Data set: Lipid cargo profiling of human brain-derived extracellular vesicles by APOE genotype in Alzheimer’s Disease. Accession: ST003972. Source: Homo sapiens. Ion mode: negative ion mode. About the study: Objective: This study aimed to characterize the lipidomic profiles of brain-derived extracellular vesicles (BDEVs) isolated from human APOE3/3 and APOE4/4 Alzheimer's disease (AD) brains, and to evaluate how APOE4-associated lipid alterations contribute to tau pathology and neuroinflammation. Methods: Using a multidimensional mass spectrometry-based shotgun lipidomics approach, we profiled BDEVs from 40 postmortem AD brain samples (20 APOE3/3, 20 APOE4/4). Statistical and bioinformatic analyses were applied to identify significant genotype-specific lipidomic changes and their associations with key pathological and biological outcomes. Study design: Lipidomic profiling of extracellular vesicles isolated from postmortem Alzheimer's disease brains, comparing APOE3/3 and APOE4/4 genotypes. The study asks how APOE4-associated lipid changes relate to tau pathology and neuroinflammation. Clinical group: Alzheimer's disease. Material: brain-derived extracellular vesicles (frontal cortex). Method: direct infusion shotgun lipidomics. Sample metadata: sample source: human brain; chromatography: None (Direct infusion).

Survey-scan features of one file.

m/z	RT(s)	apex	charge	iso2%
648.353	11	9.2e4	-	-
727.549	12	2.9e5	-	-
862.638	12	1.7e5	-	-
617.522	12	1.4e5	-	-
723.481	12	1.1e5	-	-
835.629	12	1.0e5	-	-
659.540	12	1.0e5	-	-
717.510	12	9.2e4	-	-
763.528	12	8.7e4	-	-
580.364	12	7.6e4	-	-
743.545	13	1.2e5	-	-
656.513	13	1.2e5	-	-
699.480	13	1.0e5	-	-
676.385	13	1.0e5	-	-
608.322	13	9.6e4	-	-
918.545	13	8.9e4	-	-
842.630	13	8.6e4	-	-
819.539	13	7.9e4	-	-
725.479	13	1.7e5	1	-
973.787	13	9.3e4	-	-
825.582	13	8.1e4	-	-
754.578	13	7.8e4	-	-
860.539	13	7.8e4	-	-
658.240	14	1.5e5	-	-
631.546	14	9.1e4	-	-
827.494	14	8.6e4	-	-
740.014	14	8.2e4	-	-
729.565	14	7.7e4	-	-
659.552	14	1.7e5	-	-
700.487	14	9.9e4	-	-
752.562	14	9.5e4	-	-
828.541	14	7.6e4	-	-
727.494	15	1.1e5	-	-
930.537	15	8.7e4	-	-
701.496	15	7.8e4	-	-
739.536	17	9.3e4	-	-
620.358	17	7.8e4	-	-
941.808	18	2.1e5	-	-
818.491	18	1.2e5	1	-
914.506	18	8.5e4	-	-
842.521	18	8.3e4	-	-
845.539	18	8.1e4	-	-
888.570	18	2.1e5	-	-
898.547	18	1.0e5	-	-
772.523	18	9.4e4	-	-
943.806	18	8.3e4	-	-
761.555	18	8.0e4	-	-
970.943	20	7.9e4	-	-
737.998	22	9.6e4	-	-
607.364	22	9.2e4	-	-
849.664	22	8.8e4	-	-
602.531	22	8.0e4	-	-
600.534	22	7.6e4	-	-
844.565	23	1.4e5	-	-
627.478	23	1.1e5	-	-
760.553	23	9.6e4	-	-
653.494	23	8.7e4	-	-
675.272	24	1.2e5	-	-
585.436	24	1.1e5	-	-
681.525	24	1.1e5	-	-
727.530	24	8.8e4	-	-
861.664	24	8.6e4	-	-
718.396	24	8.6e4	-	-
797.535	24	1.1e5	-	-
808.529	24	8.9e4	-	-
700.990	24	8.0e4	-	-
914.543	25	9.1e4	-	-
599.322	25	7.8e4	-	-
669.460	27	7.5e4	-	-
860.537	27	8.6e4	-	-
682.509	31	7.9e4	-	-
604.517	31	9.5e4	-	-
643.540	31	8.0e4	-	-
868.537	31	7.8e4	-	-
664.349	32	9.2e4	-	-
828.579	32	8.6e4	-	-
788.509	34	7.6e4	-	-
765.529	34	7.6e4	-	-
677.493	36	8.0e4	-	-
762.508	37	8.5e4	-	-
896.495	39	7.9e4	-	-
861.664	40	8.8e4	-	-
788.585	40	7.6e4	-	-
850.638	40	7.5e4	-	-
772.522	40	8.1e4	-	-
868.536	42	9.0e4	-	-
752.502	42	7.9e4	-	-
828.506	44	7.9e4	-	-
772.525	44	7.6e4	-	-
768.517	49	1.3e5	-	-
850.561	49	1.1e5	-	-
877.676	49	1.0e5	-	-
700.990	49	1.0e5	-	-
811.571	49	1.0e5	-	-
788.584	49	8.2e4	-	-
821.633	49	7.8e4	-	-
669.460	49	7.5e4	-	-
563.337	49	1.3e5	-	-
668.577	49	9.1e4	-	-
701.998	49	8.0e4	-	-
